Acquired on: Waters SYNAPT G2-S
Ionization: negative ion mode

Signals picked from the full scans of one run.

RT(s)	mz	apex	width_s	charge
1119	459.159	2.1e2	20	-
1119	210.985	1.8e2	20	-
1122	248.075	3.3e2	58	-
1122	298.046	3.1e2	23	-
1122	319.112	2.9e2	29	-
1122	255.067	2.8e2	26	-
1122	234.068	2.2e2	35	-
1122	253.017	1.9e2	37	-
1125	695.293	4.0e2	119	1
1125	473.137	3.5e2	78	-
1125	476.983	3.3e2	206	-
1125	229.062	2.9e2	44	-
1125	287.082	2.8e2	104	-
1125	557.131	2.6e2	29	-
1125	222.077	2.5e2	35	-
1125	250.923	2.4e2	67	-
1125	273.862	2.2e2	52	-
1125	320.887	2.2e2	21	-
1128	353.086	4.0e2	58	-
1128	470.988	2.8e2	49	-
1128	585.151	2.8e2	105	-
1128	381.235	2.8e2	105	-
1128	365.018	2.7e2	35	-
1128	92.894	2.2e2	23	-
1133	919.379	3.8e2	32	-
1133	322.990	3.3e2	34	-
1133	519.181	2.7e2	61	-
1133	143.993	2.5e2	44	-
1133	475.983	2.4e2	43	-
1133	467.131	2.1e2	29	-
1133	197.009	1.8e2	26	-
1133	275.067	1.7e2	29	-
1136	172.879	3.8e2	116	-
1136	290.974	3.6e2	90	-
1136	665.817	3.4e2	232	1
1136	322.095	3.3e2	121	-
1136	180.794	3.0e2	93	-
1136	641.394	2.6e2	47	-
1136	282.148	2.2e2	23	-
1136	119.903	2.1e2	38	-
1136	362.035	2.0e2	41	-
1139	485.103	2.5e2	29	-
1139	231.016	2.3e2	26	-
1139	354.073	2.3e2	64	-
1139	568.631	2.0e2	35	-
1139	411.234	2.0e2	26	-
1139	213.974	1.9e2	21	-
1142	228.077	3.5e2	58	-
1142	223.017	2.6e2	40	-
1142	225.067	2.4e2	72	-
1142	709.304	2.4e2	64	-
1145	286.756	2.9e2	52	-
1145	710.373	2.6e2	29	-
1145	329.813	2.3e2	38	-
1145	367.080	2.2e2	21	-
1145	247.080	2.1e2	18	-
1145	174.797	2.1e2	29	-
1145	265.908	1.9e2	32	-
1145	182.943	1.8e2	49	-
1148	313.064	2.4e2	38	-
1148	951.330	2.2e2	47	-
1148	693.284	2.1e2	29	-
1148	754.384	1.8e2	12	-
1148	382.096	1.8e2	26	-
1148	117.876	1.8e2	29	-
1151	695.295	4.2e2	29	-
1151	298.779	3.3e2	168	-
1151	646.620	3.0e2	23	-
1151	500.669	2.7e2	46	-
1151	167.046	2.2e2	23	-
1151	323.034	2.1e2	34	-
1151	365.102	2.0e2	35	-
1151	164.961	1.8e2	47	-
1154	505.964	4.1e2	203	-
1154	471.161	3.4e2	84	-
1154	257.119	2.8e2	24	-
1154	253.017	2.4e2	20	-
1154	144.998	2.1e2	35	-
1157	367.772	4.1e2	75	-
1157	594.624	3.2e2	64	-
1157	376.766	3.1e2	69	-
1157	390.736	2.9e2	20	-
1157	299.810	2.9e2	38	-
1157	394.031	2.8e2	26	-
1157	460.994	2.7e2	38	-
1157	714.586	2.7e2	20	-
1157	636.593	2.4e2	26	-
1157	290.842	1.9e2	20	-
1157	267.025	1.6e2	23	-
1162	360.842	3.7e2	232	-
1162	672.611	2.6e2	14	-
1162	444.729	2.4e2	23	-
1162	333.816	2.2e2	20	-
1165	362.808	4.1e2	9	-
1165	235.840	3.9e2	29	-
1165	446.742	3.8e2	17	-
1165	428.805	2.9e2	14	-
1165	662.591	2.8e2	29	-
1165	265.854	2.8e2	43	-
1165	368.757	1.9e2	17	-
1165	300.793	1.6e2	12	-
1168	514.705	3.2e2	12	-
1168	322.785	2.8e2	12	-
1168	352.789	2.1e2	18	-
1168	792.206	1.4e2	18	-
1174	174.965	1.6e2	15	-
1174	103.997	1.2e2	18	-
1177	395.965	1.3e2	12	-
1177	101.903	1.3e2	12	-
